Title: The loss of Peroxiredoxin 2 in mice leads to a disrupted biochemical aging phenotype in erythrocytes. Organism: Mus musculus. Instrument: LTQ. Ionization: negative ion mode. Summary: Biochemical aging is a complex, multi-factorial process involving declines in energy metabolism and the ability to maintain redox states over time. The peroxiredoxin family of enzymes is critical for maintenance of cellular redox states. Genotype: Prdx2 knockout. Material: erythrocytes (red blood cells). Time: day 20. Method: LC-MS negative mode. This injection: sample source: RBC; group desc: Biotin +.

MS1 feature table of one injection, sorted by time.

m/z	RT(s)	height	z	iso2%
316.9	3	1.8e3	-	-
330.2	5	1.3e3	-	-
156.3	8	1.5e3	-	-
246.4	11	1.3e3	-	-
228.4	14	2.8e3	-	-
363.4	14	1.6e3	-	-
216.2	15	1.5e3	-	-
300.4	16	1.6e3	-	-
280.4	18	1.5e3	-	-
316.8	20	1.5e3	-	-
273.0	23	1.4e3	-	-
200.2	25	1.8e3	-	-
195.0	26	5.7e3	-	-
117.1	27	9.8e3	-	-
295.0	27	1.5e3	-	-
338.3	27	1.3e3	-	-
222.2	28	1.3e3	-	-
120.2	29	2.9e3	-	-
258.5	32	1.7e3	-	-
342.9	32	4.6e3	-	-
552.8	32	2.7e3	-	-
271.2	32	1.6e3	-	-
364.8	32	1.5e4	-	-
572.9	32	2.0e3	-	-
796.5	33	4.3e3	1	7
805.1	33	2.6e3	-	-
604.8	33	2.3e3	-	-
432.8	34	7.8e3	-	-
422.1	34	1.6e3	-	-
370.9	34	1.4e4	1	-
352.9	34	1.2e4	-	-
291.0	34	1.2e4	1	-
191.1	34	8.6e3	-	-
522.0	34	6.6e3	-	-
275.1	34	3.7e3	-	-
309.0	34	3.5e3	1	-
334.9	34	3.0e3	-	-
247.0	34	1.9e3	-	-
377.0	34	1.8e3	-	-
272.1	34	1.7e3	-	-
286.1	34	1.3e3	-	-
556.5	35	2.5e3	-	-
579.1	35	2.2e3	-	-
364.1	35	4.2e3	-	-
558.6	35	3.9e3	-	-
354.1	36	1.5e4	-	-
338.1	36	8.1e3	-	-
558.2	36	6.9e3	-	-
134.1	36	4.0e3	-	-
656.4	36	3.3e3	-	-
436.8	36	2.7e3	-	-
215.1	36	2.6e3	-	-
619.6	36	2.4e3	-	-
534.7	36	2.2e3	-	-
193.2	36	2.2e3	-	-
375.1	36	1.7e3	-	-
637.6	36	1.6e3	-	-
460.6	36	1.4e4	-	-
478.6	36	8.7e3	-	-
333.8	36	7.6e3	-	-
451.8	36	7.0e3	-	-
269.0	36	6.8e3	1	-
582.7	36	4.9e3	1	-
576.6	36	4.9e3	-	-
647.7	36	4.4e3	-	-
674.4	36	3.4e3	-	-
631.7	36	3.2e3	-	-
240.7	36	3.1e3	-	-
402.1	36	2.6e3	-	-
544.8	36	2.2e3	-	-
260.5	36	2.1e3	-	-
680.8	36	2.0e3	-	-
470.6	36	1.5e3	-	-
289.1	36	1.3e4	-	-
484.7	36	8.7e3	-	-
259.1	36	8.6e3	-	-
454.7	36	6.8e3	-	-
627.6	36	5.1e3	-	-
549.7	36	4.4e3	-	-
562.6	36	4.2e3	-	-
588.5	36	4.1e3	-	-
610.5	36	3.6e3	-	-
478.0	36	3.4e3	-	-
168.3	36	3.2e3	-	-
888.9	36	2.9e3	-	-
438.9	36	2.7e3	-	-
388.9	36	2.6e3	-	-
582.0	36	2.6e3	-	-
652.0	36	2.4e3	-	-
728.0	36	2.4e3	-	-
502.6	36	2.2e3	-	-
660.5	36	2.1e3	-	-
644.0	36	2.0e3	-	-
725.5	36	1.9e3	-	-
296.5	36	1.8e3	-	-
691.8	36	1.7e3	-	-
735.6	36	1.6e3	-	-
785.9	36	1.4e3	-	-
718.6	36	1.3e3	-	-
506.0	37	1.4e4	-	-
